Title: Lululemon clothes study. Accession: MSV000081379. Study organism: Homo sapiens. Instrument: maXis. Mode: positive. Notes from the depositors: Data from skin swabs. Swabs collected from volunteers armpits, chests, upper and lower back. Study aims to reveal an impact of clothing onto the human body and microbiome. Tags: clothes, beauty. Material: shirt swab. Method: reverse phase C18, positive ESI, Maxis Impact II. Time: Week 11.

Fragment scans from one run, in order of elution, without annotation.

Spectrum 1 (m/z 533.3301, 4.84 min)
mass_to_charge = [516.320, 515.312, 387.240, 373.225, 359.244, 355.215, 217.144, 189.112, 184.074, 175.097]
intensity = [39, 71, 72, 100, 67, 58, 49, 40, 65, 45]

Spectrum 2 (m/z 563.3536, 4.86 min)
mass_to_charge = [563.356, 561.342, 545.338, 447.296, 377.237, 335.225, 293.204, 224.176, 193.117, 133.103]
intensity = [100, 39, 46, 24, 30, 40, 27, 24, 30, 28]

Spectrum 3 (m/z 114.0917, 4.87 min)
mass_to_charge = [114.091, 86.458]
intensity = [100, 25]

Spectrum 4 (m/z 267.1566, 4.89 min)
mass_to_charge = [265.148, 263.080, 233.185, 191.103, 181.120, 169.086, 159.017, 158.059, 142.043, 99.044]
intensity = [69, 72, 77, 64, 62, 72, 100, 74, 87, 79]

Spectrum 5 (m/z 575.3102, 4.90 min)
mass_to_charge = [575.315, 573.314, 559.366, 537.340, 521.342, 399.233, 387.192, 245.141, 227.126, 199.094]
intensity = [100, 42, 50, 43, 40, 65, 41, 50, 59, 37]

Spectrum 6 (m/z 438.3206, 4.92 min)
mass_to_charge = [438.320, 436.270, 436.234, 337.231, 295.239, 144.102, 139.075, 127.113, 112.082, 100.071]
intensity = [100, 24, 17, 17, 16, 24, 29, 16, 15, 16]

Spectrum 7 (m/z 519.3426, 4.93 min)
mass_to_charge = [517.310, 517.240, 503.304, 501.339, 407.288, 392.699, 359.245, 303.165, 275.161, 217.144]
intensity = [86, 39, 57, 34, 33, 42, 100, 35, 39, 51]

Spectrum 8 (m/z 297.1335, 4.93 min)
mass_to_charge = [297.136, 295.304, 284.179, 237.165, 134.066, 133.065, 127.110, 105.061, 97.029, 91.054]
intensity = [27, 13, 14, 13, 29, 100, 30, 13, 15, 13]

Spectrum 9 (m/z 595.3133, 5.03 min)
mass_to_charge = [595.319, 593.363, 593.329, 592.299, 513.570, 407.205, 249.082, 233.175, 225.131, 221.115]
intensity = [100, 47, 58, 29, 24, 34, 25, 45, 31, 27]

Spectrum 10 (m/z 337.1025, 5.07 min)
mass_to_charge = [337.104, 335.218, 335.178, 317.222, 256.111, 243.099, 194.121, 185.002, 184.107, 119.082]
intensity = [100, 52, 30, 28, 31, 33, 28, 29, 27, 27]

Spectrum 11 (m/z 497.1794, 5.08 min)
mass_to_charge = [497.178, 479.308, 477.316, 382.097, 381.095, 271.201, 233.078, 165.091, 143.106, 131.107]
intensity = [100, 17, 15, 19, 20, 13, 31, 20, 14, 56]

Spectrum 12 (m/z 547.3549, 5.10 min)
mass_to_charge = [547.362, 545.352, 527.339, 355.375, 342.207, 337.105, 281.246, 277.220, 224.128, 202.183]
intensity = [100, 34, 32, 38, 33, 38, 32, 41, 42, 32]

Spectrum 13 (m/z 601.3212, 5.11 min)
mass_to_charge = [599.330, 598.329, 583.314, 443.278, 413.218, 397.223, 227.126, 189.111, 171.105, 95.083]
intensity = [39, 55, 49, 24, 45, 43, 100, 20, 36, 26]

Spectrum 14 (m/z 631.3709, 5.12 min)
mass_to_charge = [629.252, 613.352, 387.240, 369.224, 289.031, 265.139, 245.137, 227.129, 189.111, 135.118]
intensity = [70, 100, 71, 64, 53, 53, 57, 60, 81, 61]

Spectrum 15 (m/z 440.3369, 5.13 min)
mass_to_charge = [440.334, 438.326, 282.131, 279.227, 261.219, 173.122, 154.980, 144.099, 127.112, 99.078]
intensity = [100, 7, 5, 19, 9, 6, 6, 9, 6, 9]

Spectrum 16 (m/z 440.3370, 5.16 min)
mass_to_charge = [440.331, 438.324, 381.261, 337.205, 334.184, 324.111, 293.209, 281.165, 254.141, 191.147]
intensity = [100, 22, 27, 21, 27, 22, 33, 23, 21, 24]

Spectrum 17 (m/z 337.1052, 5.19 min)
mass_to_charge = [337.103, 335.213, 319.229, 305.159, 245.069, 211.100, 209.148, 165.129, 163.144, 99.034]
intensity = [100, 55, 42, 47, 50, 51, 47, 49, 49, 51]

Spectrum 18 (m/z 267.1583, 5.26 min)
mass_to_charge = [267.155, 249.146, 249.070, 248.137, 205.125, 195.136, 116.074, 107.087, 85.064, 81.068]
intensity = [100, 25, 18, 15, 11, 22, 19, 24, 15, 25]

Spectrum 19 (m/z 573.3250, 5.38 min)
mass_to_charge = [556.318, 555.315, 425.198, 397.219, 385.229, 368.208, 337.105, 228.135, 227.128, 189.113]
intensity = [26, 39, 29, 31, 31, 25, 100, 26, 76, 37]

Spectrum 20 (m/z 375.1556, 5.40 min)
mass_to_charge = [361.339, 321.207, 315.122, 247.171, 201.154, 151.068, 150.064, 149.088, 149.060, 105.034]
intensity = [7, 7, 14, 8, 7, 9, 25, 8, 100, 16]

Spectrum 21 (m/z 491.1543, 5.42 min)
mass_to_charge = [476.110, 475.105, 389.087, 371.080, 335.099, 334.097, 215.021, 160.992, 149.060, 105.034]
intensity = [9, 29, 11, 10, 15, 100, 8, 11, 29, 20]

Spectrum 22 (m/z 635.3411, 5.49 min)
mass_to_charge = [635.341, 633.403, 633.368, 454.309, 410.230, 409.228, 391.212, 371.248, 249.109, 208.893]
intensity = [100, 16, 35, 12, 14, 20, 13, 11, 28, 13]

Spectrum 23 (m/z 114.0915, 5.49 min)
mass_to_charge = [114.117, 114.091, 113.103]
intensity = [16, 100, 11]

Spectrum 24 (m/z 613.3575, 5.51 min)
mass_to_charge = [596.361, 595.360, 454.251, 453.246, 425.262, 387.238, 369.226, 227.129, 189.112, 179.105]
intensity = [40, 57, 44, 49, 66, 50, 100, 65, 41, 42]

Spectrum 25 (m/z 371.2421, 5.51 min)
mass_to_charge = [371.241, 369.249, 355.285, 306.215, 229.138, 227.057, 211.135, 163.079, 102.094, 85.031]
intensity = [100, 34, 26, 25, 22, 26, 26, 24, 23, 22]

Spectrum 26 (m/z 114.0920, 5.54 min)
mass_to_charge = [114.093, 79.576]
intensity = [100, 26]

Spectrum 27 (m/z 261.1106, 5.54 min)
mass_to_charge = [261.110, 245.163, 243.250, 243.208, 234.221, 227.165, 136.076, 115.081, 109.098, 79.051]
intensity = [100, 12, 18, 9, 20, 13, 12, 11, 19, 16]

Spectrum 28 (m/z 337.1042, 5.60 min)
mass_to_charge = [337.104, 321.243, 300.273, 291.242, 251.059, 223.085, 221.159, 205.090, 195.135, 121.101]
intensity = [100, 15, 14, 14, 14, 13, 15, 16, 15, 17]

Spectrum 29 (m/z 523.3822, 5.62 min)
mass_to_charge = [523.384, 521.299, 215.164, 184.074, 159.139, 157.124, 117.090, 115.076, 101.096, 99.079]
intensity = [35, 25, 57, 37, 21, 100, 38, 24, 36, 91]

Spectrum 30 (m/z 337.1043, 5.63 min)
mass_to_charge = [337.103, 335.216, 335.177, 293.167, 273.134, 181.083, 117.070, 109.065, 99.084, 93.071]
intensity = [100, 33, 20, 19, 24, 19, 26, 21, 19, 21]

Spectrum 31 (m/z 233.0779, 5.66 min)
mass_to_charge = [233.081, 198.129, 198.079, 157.082, 133.066]
intensity = [100, 32, 17, 18, 20]

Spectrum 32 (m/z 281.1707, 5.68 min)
mass_to_charge = [281.173, 260.143, 207.106, 203.114, 190.894, 184.069, 174.085, 154.084, 107.081, 96.055]
intensity = [100, 25, 26, 27, 26, 25, 31, 28, 30, 30]

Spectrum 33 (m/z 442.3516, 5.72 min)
mass_to_charge = [442.353, 434.221, 423.334, 295.229, 246.108, 239.233, 233.078, 230.160, 188.114, 157.084]
intensity = [100, 29, 28, 29, 27, 30, 27, 27, 33, 27]

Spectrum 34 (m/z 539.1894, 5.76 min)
mass_to_charge = [539.188, 537.333, 537.314, 528.292, 521.348, 505.349, 496.191, 476.181, 391.254, 175.140]
intensity = [100, 9, 6, 5, 8, 6, 5, 5, 7, 11]

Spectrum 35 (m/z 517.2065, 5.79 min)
mass_to_charge = [515.356, 501.286, 373.193, 307.114, 265.227, 257.082, 194.088, 193.085, 150.062, 149.061]
intensity = [18, 18, 17, 27, 16, 17, 28, 67, 26, 100]

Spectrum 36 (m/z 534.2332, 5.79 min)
mass_to_charge = [534.232, 531.360, 308.126, 307.117, 227.129, 223.184, 193.087, 149.059, 124.889, 105.036]
intensity = [24, 36, 30, 100, 22, 23, 22, 60, 20, 35]

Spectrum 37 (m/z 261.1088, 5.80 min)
mass_to_charge = [245.194, 243.038, 231.053, 227.168, 206.131, 198.124, 182.105, 165.130, 125.094, 99.080]
intensity = [61, 73, 82, 64, 58, 85, 61, 100, 61, 88]

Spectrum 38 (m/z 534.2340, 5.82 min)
mass_to_charge = [532.364, 531.331, 391.686, 347.219, 229.146, 225.110, 217.109, 192.154, 123.070, 107.085]
intensity = [100, 54, 49, 73, 51, 49, 57, 51, 43, 43]

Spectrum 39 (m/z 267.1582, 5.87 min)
mass_to_charge = [267.157, 239.141, 223.202, 183.136, 173.095, 165.097, 141.126, 138.062, 115.074, 101.062]
intensity = [100, 27, 51, 33, 36, 24, 25, 24, 30, 23]

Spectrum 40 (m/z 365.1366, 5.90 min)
mass_to_charge = [365.136, 363.215, 361.161, 358.698, 347.327, 203.145, 184.070, 179.105, 167.106, 91.051]
intensity = [100, 3, 3, 5, 3, 4, 4, 3, 3, 4]

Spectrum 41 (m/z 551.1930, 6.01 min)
mass_to_charge = [549.327, 549.319, 341.103, 293.209, 227.128, 194.092, 193.086, 150.060, 149.061, 105.033]
intensity = [11, 12, 33, 9, 17, 18, 47, 15, 100, 20]

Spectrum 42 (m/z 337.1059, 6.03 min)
mass_to_charge = [337.105, 335.220, 239.046, 189.124, 187.095, 183.144, 181.123, 131.079, 109.102, 99.076]
intensity = [100, 30, 29, 24, 26, 23, 24, 32, 25, 25]

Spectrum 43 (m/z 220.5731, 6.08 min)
mass_to_charge = [215.022, 209.068, 197.038, 197.013, 185.087, 182.980, 176.117, 163.077, 161.096, 105.034]
intensity = [35, 25, 23, 37, 29, 24, 23, 37, 70, 100]

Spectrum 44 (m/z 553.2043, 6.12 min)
mass_to_charge = [553.206, 537.376, 537.333, 535.230, 363.135, 298.141, 293.208, 230.197, 183.100, 83.045]
intensity = [100, 35, 38, 28, 28, 27, 39, 30, 28, 26]

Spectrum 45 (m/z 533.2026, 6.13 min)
mass_to_charge = [531.360, 515.367, 503.135, 497.375, 399.107, 362.127, 245.144, 221.121, 163.078, 105.033]
intensity = [28, 33, 36, 31, 29, 100, 29, 32, 45, 31]

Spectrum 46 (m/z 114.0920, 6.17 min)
mass_to_charge = [114.091, 103.919]
intensity = [100, 23]

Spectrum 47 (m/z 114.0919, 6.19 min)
mass_to_charge = [114.117, 114.091]
intensity = [32, 100]

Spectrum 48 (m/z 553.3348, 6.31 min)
mass_to_charge = [553.334, 551.829, 551.329, 539.417, 309.230, 249.207, 231.196, 173.152, 117.090, 115.113]
intensity = [42, 16, 41, 80, 15, 18, 27, 100, 35, 59]

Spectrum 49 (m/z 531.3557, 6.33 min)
mass_to_charge = [529.813, 529.319, 527.878, 405.213, 399.764, 387.241, 371.243, 227.126, 189.115, 121.062]
intensity = [77, 100, 34, 39, 42, 61, 68, 50, 46, 35]

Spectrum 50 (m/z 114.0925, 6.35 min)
mass_to_charge = [114.091, 114.064, 114.049]
intensity = [100, 14, 19]

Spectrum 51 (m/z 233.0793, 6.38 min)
mass_to_charge = [233.078, 186.876, 137.088]
intensity = [100, 5, 15]

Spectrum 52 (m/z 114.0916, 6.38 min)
mass_to_charge = [114.092, 96.083]
intensity = [100, 22]

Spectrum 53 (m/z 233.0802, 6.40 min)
mass_to_charge = [233.079, 211.028, 197.121, 177.130, 174.103, 151.071, 133.066, 125.901]
intensity = [100, 15, 13, 13, 15, 17, 17, 3]

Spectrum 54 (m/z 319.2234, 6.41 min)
mass_to_charge = [319.222, 303.294, 283.266, 283.143, 261.046, 237.150, 227.062, 205.156, 146.095, 125.131]
intensity = [100, 12, 17, 17, 23, 12, 23, 11, 15, 16]

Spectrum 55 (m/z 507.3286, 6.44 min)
mass_to_charge = [507.328, 505.325, 399.223, 249.199, 235.139, 193.132, 177.118, 99.118, 93.071, 87.045]
intensity = [100, 12, 12, 11, 15, 13, 16, 13, 11, 11]

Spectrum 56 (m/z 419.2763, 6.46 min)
mass_to_charge = [419.275, 399.211, 379.094, 336.260, 233.226, 183.117, 163.077, 163.005, 97.100, 89.061]
intensity = [100, 20, 18, 18, 16, 18, 28, 16, 17, 17]

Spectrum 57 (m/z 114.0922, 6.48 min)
mass_to_charge = [114.091, 97.926, 95.943]
intensity = [100, 30, 26]

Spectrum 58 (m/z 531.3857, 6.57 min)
mass_to_charge = [531.387, 529.367, 529.326, 377.227, 207.055, 161.134, 133.103, 125.097, 111.085, 97.102]
intensity = [100, 5, 4, 5, 6, 4, 4, 5, 4, 4]

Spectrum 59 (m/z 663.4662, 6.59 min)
mass_to_charge = [663.466, 660.515, 659.464, 647.408, 401.263, 384.254, 368.732, 317.301, 183.096, 133.087]
intensity = [100, 3, 2, 2, 2, 2, 3, 2, 2, 2]

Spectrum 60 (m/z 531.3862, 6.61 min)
mass_to_charge = [531.388, 529.372, 513.343, 511.343, 319.252, 245.135, 201.095, 185.111, 177.113, 174.111]
intensity = [100, 6, 3, 3, 3, 3, 3, 3, 3, 3]

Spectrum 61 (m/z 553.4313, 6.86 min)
mass_to_charge = [553.424, 465.372, 372.225, 371.226, 353.225, 327.197, 283.171, 183.210, 177.109, 133.085]
intensity = [100, 20, 26, 31, 22, 19, 18, 20, 45, 41]

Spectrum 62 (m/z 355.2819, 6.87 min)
mass_to_charge = [355.279, 331.288, 318.154, 302.138, 262.069, 247.053, 193.018, 158.061, 115.117, 109.099]
intensity = [100, 13, 14, 15, 19, 27, 13, 14, 19, 15]

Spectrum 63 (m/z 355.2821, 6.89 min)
mass_to_charge = [355.279, 337.266, 302.090, 249.036, 178.965, 154.056, 149.128, 141.144, 115.110, 93.066]
intensity = [100, 18, 9, 9, 9, 11, 9, 9, 10, 9]

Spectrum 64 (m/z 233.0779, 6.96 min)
mass_to_charge = [233.076, 189.121, 179.067, 137.070, 113.058]
intensity = [100, 22, 31, 5, 31]

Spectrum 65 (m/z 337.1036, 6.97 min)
mass_to_charge = [337.103, 335.252, 335.215, 335.185, 325.177, 301.102, 215.062, 193.115, 184.074, 156.995]
intensity = [100, 8, 12, 9, 9, 14, 11, 9, 15, 10]

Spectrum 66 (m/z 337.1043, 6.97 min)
mass_to_charge = [337.106, 335.165, 322.715, 298.141, 279.232, 252.051, 181.096, 174.124, 165.089, 91.975]
intensity = [100, 16, 11, 12, 15, 11, 11, 16, 16, 12]

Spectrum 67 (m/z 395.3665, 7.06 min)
mass_to_charge = [395.367, 297.261, 227.180, 199.149, 187.150, 159.119, 147.118, 145.104, 133.101, 117.072]
intensity = [100, 17, 15, 13, 17, 17, 14, 13, 13, 12]

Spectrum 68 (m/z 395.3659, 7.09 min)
mass_to_charge = [395.368, 386.234, 385.235, 307.115, 297.248, 293.085, 191.021, 183.134, 163.148, 147.117]
intensity = [100, 38, 46, 32, 29, 25, 32, 26, 28, 31]

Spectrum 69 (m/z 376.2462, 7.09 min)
mass_to_charge = [376.247, 348.234, 295.244, 287.116, 249.109, 247.082, 231.100, 173.154, 170.010, 163.102]
intensity = [100, 17, 15, 15, 15, 15, 14, 30, 16, 14]

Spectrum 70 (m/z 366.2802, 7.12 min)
mass_to_charge = [311.247, 291.213, 234.179, 233.176, 231.199, 193.158, 173.152, 117.091, 115.111, 111.114]
intensity = [22, 24, 25, 37, 22, 19, 54, 100, 53, 20]

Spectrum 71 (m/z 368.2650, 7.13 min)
mass_to_charge = [333.213, 273.165, 251.189, 231.194, 176.134, 175.161, 175.129, 173.152, 155.114, 117.090]
intensity = [39, 30, 31, 38, 37, 30, 47, 100, 30, 76]

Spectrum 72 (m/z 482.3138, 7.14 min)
mass_to_charge = [482.316, 480.810, 384.752, 373.209, 343.303, 254.145, 245.152, 175.153, 133.088, 89.058]
intensity = [100, 22, 22, 21, 22, 21, 21, 23, 28, 30]

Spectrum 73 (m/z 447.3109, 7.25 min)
mass_to_charge = [291.217, 233.173, 215.164, 176.136, 175.131, 157.122, 117.091, 115.074, 99.080, 81.031]
intensity = [22, 45, 20, 16, 61, 100, 74, 21, 73, 33]

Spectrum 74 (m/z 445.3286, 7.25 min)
mass_to_charge = [273.204, 233.174, 215.168, 176.136, 175.132, 157.120, 117.091, 115.074, 99.080, 81.030]
intensity = [21, 38, 40, 17, 90, 80, 100, 40, 38, 31]

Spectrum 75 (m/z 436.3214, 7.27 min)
mass_to_charge = [239.151, 176.138, 175.131, 157.121, 135.101, 117.132, 117.091, 117.071, 115.075, 99.082]
intensity = [35, 40, 100, 76, 33, 27, 99, 26, 42, 51]

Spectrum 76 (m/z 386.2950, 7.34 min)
mass_to_charge = [349.260, 309.226, 291.219, 233.175, 176.137, 175.133, 173.153, 117.091, 115.112, 101.097]
intensity = [14, 13, 25, 68, 20, 60, 34, 100, 50, 13]

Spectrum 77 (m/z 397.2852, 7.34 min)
mass_to_charge = [349.263, 291.217, 289.237, 234.181, 233.177, 231.195, 175.134, 173.154, 117.091, 115.111]
intensity = [17, 21, 14, 15, 41, 20, 100, 55, 95, 55]

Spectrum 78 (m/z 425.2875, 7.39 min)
mass_to_charge = [425.287, 417.757, 415.763, 415.242, 414.751, 414.257, 353.228, 247.048, 174.077, 107.090]
intensity = [100, 17, 29, 38, 29, 21, 17, 38, 17, 17]

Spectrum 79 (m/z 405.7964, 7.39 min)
mass_to_charge = [391.341, 293.194, 285.279, 248.200, 233.183, 203.114, 195.122, 185.133, 159.122, 133.081]
intensity = [100, 27, 48, 33, 34, 27, 69, 27, 26, 28]

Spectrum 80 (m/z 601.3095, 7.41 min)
mass_to_charge = [601.309, 545.255, 527.601, 527.237, 501.259, 499.243, 471.179, 415.103, 315.098, 259.032]
intensity = [100, 8, 4, 16, 4, 4, 8, 4, 11, 6]

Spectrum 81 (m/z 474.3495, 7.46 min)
mass_to_charge = [429.278, 291.215, 233.174, 215.165, 175.132, 157.123, 117.092, 115.075, 99.081, 81.030]
intensity = [15, 20, 37, 19, 72, 100, 77, 31, 52, 17]

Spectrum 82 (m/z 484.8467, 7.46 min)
mass_to_charge = [469.313, 466.289, 273.205, 235.162, 233.175, 215.160, 157.123, 117.092, 115.073, 99.081]
intensity = [28, 31, 26, 30, 26, 27, 100, 38, 26, 91]

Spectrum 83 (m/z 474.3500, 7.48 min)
mass_to_charge = [371.240, 291.217, 233.174, 215.163, 177.118, 175.132, 157.121, 117.091, 115.074, 99.080]
intensity = [23, 20, 51, 24, 13, 42, 100, 54, 22, 49]

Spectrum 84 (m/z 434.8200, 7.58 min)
mass_to_charge = [429.281, 389.244, 331.210, 289.241, 214.167, 173.152, 117.090, 115.112, 101.098, 81.029]
intensity = [25, 21, 24, 23, 23, 58, 38, 100, 28, 21]

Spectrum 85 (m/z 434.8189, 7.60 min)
mass_to_charge = [429.280, 302.226, 243.174, 232.195, 231.193, 173.153, 117.092, 115.113, 115.087, 81.034]
intensity = [16, 15, 14, 21, 20, 82, 19, 100, 14, 14]

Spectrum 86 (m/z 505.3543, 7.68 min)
mass_to_charge = [429.279, 233.174, 215.166, 175.132, 158.125, 157.121, 117.091, 115.074, 99.080, 81.031]
intensity = [15, 52, 22, 62, 21, 100, 65, 23, 50, 26]

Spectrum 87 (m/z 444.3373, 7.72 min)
mass_to_charge = [407.312, 291.216, 233.173, 175.133, 173.153, 135.102, 118.094, 117.091, 116.115, 115.111]
intensity = [14, 18, 36, 88, 43, 17, 21, 100, 13, 50]

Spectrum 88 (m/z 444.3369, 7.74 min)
mass_to_charge = [349.256, 291.216, 234.175, 233.175, 175.133, 173.153, 117.091, 115.112, 115.075, 101.096]
intensity = [7, 9, 7, 23, 49, 27, 100, 43, 8, 8]

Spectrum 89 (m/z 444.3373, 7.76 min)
mass_to_charge = [291.217, 233.175, 176.136, 175.133, 174.158, 173.153, 118.094, 117.091, 115.111, 115.075]
intensity = [11, 26, 6, 58, 6, 29, 8, 100, 26, 12]

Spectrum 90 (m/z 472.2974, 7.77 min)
mass_to_charge = [472.296, 470.794, 367.143, 313.270, 249.063, 247.045, 209.010, 207.015, 173.151, 115.113]
intensity = [100, 36, 34, 35, 33, 47, 34, 37, 29, 69]

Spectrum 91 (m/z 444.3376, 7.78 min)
mass_to_charge = [349.257, 291.215, 234.176, 233.175, 175.132, 173.153, 117.091, 115.112, 115.076, 101.096]
intensity = [6, 9, 6, 29, 79, 29, 100, 51, 10, 6]

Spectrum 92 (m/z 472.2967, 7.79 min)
mass_to_charge = [472.291, 420.187, 313.273, 309.103, 307.108, 217.143, 189.005, 173.154, 117.089, 115.112]
intensity = [100, 62, 86, 64, 52, 62, 87, 71, 53, 89]

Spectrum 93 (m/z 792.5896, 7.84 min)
mass_to_charge = [407.295, 291.214, 233.174, 231.194, 175.131, 173.153, 117.091, 115.111, 115.076, 101.095]
intensity = [15, 24, 35, 16, 56, 100, 36, 34, 18, 17]

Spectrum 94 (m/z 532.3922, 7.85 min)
mass_to_charge = [429.281, 233.177, 215.163, 175.134, 158.125, 157.123, 117.091, 115.077, 101.097, 99.081]
intensity = [12, 18, 22, 47, 14, 100, 63, 22, 12, 41]

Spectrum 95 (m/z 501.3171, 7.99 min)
mass_to_charge = [501.318, 481.223, 479.267, 307.104, 304.103, 249.059, 247.048, 173.154, 116.118, 115.113]
intensity = [100, 26, 24, 33, 34, 82, 45, 80, 27, 62]

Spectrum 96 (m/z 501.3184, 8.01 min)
mass_to_charge = [501.321, 499.818, 367.269, 365.149, 247.051, 209.030, 191.020, 175.135, 173.152, 115.113]
intensity = [100, 39, 34, 37, 43, 41, 47, 46, 47, 91]

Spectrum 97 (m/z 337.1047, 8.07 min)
mass_to_charge = [337.102, 335.182, 317.152, 219.932]
intensity = [100, 28, 8, 10]

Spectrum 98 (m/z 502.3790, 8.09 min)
mass_to_charge = [466.356, 349.254, 291.215, 233.175, 175.132, 173.153, 118.093, 117.091, 115.112, 99.080]
intensity = [8, 12, 18, 49, 78, 84, 13, 100, 66, 8]

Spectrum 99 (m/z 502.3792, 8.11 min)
mass_to_charge = [291.215, 234.180, 233.175, 175.133, 173.154, 117.091, 115.112, 115.075, 101.097, 99.080]
intensity = [16, 9, 26, 62, 40, 100, 48, 10, 9, 9]

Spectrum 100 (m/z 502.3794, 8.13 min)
mass_to_charge = [291.217, 234.179, 233.175, 176.137, 175.133, 173.153, 117.091, 116.116, 115.112, 115.076]
intensity = [8, 5, 25, 4, 45, 29, 100, 4, 38, 9]

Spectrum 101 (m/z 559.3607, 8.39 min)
mass_to_charge = [559.357, 363.123, 291.216, 249.044, 247.048, 233.174, 175.132, 173.153, 117.088, 115.114]
intensity = [80, 32, 34, 29, 35, 29, 37, 100, 53, 66]

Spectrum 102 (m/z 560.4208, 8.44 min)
mass_to_charge = [291.213, 233.174, 231.194, 175.133, 174.155, 173.153, 118.094, 117.091, 115.111, 101.097]
intensity = [17, 41, 11, 62, 13, 66, 14, 100, 60, 17]

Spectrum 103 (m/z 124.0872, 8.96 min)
mass_to_charge = [124.121, 124.087, 123.101]
intensity = [6, 100, 14]

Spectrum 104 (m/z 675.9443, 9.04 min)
mass_to_charge = [675.943, 251.058, 249.064, 249.044, 247.046, 233.170, 175.130, 173.154, 117.091, 115.111]
intensity = [30, 26, 28, 25, 35, 36, 63, 100, 46, 36]

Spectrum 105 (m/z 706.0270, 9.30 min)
mass_to_charge = [291.216, 233.173, 231.195, 175.132, 174.155, 173.153, 117.090, 116.116, 115.111, 101.096]
intensity = [35, 51, 19, 91, 14, 100, 90, 16, 79, 13]

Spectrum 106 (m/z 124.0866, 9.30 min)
mass_to_charge = [124.115, 124.086, 123.090]
intensity = [16, 100, 14]

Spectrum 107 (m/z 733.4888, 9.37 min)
mass_to_charge = [733.482, 729.497, 523.394, 423.195, 407.295, 307.094, 249.207, 231.190, 173.150, 117.090]
intensity = [75, 34, 40, 31, 37, 41, 41, 73, 48, 100]

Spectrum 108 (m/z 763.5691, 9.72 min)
mass_to_charge = [349.260, 291.213, 233.175, 231.195, 191.163, 175.133, 174.159, 173.153, 117.090, 115.110]
intensity = [11, 27, 54, 18, 13, 68, 13, 100, 73, 48]

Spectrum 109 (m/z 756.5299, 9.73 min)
mass_to_charge = [756.527, 754.543, 754.045, 561.411, 387.264, 289.239, 185.110, 173.151, 159.135, 115.111]
intensity = [100, 18, 32, 15, 15, 17, 17, 19, 16, 33]

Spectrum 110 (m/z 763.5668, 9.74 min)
mass_to_charge = [291.215, 249.202, 233.174, 231.197, 175.133, 173.153, 159.137, 117.091, 115.111, 101.096]
intensity = [11, 10, 35, 27, 48, 100, 10, 64, 62, 20]

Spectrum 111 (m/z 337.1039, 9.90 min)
mass_to_charge = [337.106, 321.132, 299.242, 207.097, 167.918]
intensity = [100, 10, 4, 18, 18]

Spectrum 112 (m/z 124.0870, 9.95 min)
mass_to_charge = [124.087, 95.071]
intensity = [100, 14]

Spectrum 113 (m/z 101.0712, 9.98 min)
mass_to_charge = [101.070, 86.944]
intensity = [100, 7]

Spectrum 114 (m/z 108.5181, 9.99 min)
mass_to_charge = [107.016, 98.015, 97.029, 97.009, 92.947, 90.948, 90.003, 89.950, 88.004, 84.946]
intensity = [27, 100, 30, 25, 25, 25, 32, 26, 56, 25]

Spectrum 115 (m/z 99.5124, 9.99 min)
mass_to_charge = [98.012, 97.033, 97.011, 88.980, 88.024, 88.003, 87.003, 83.085, 74.936]
intensity = [46, 40, 100, 43, 50, 49, 38, 38, 43]
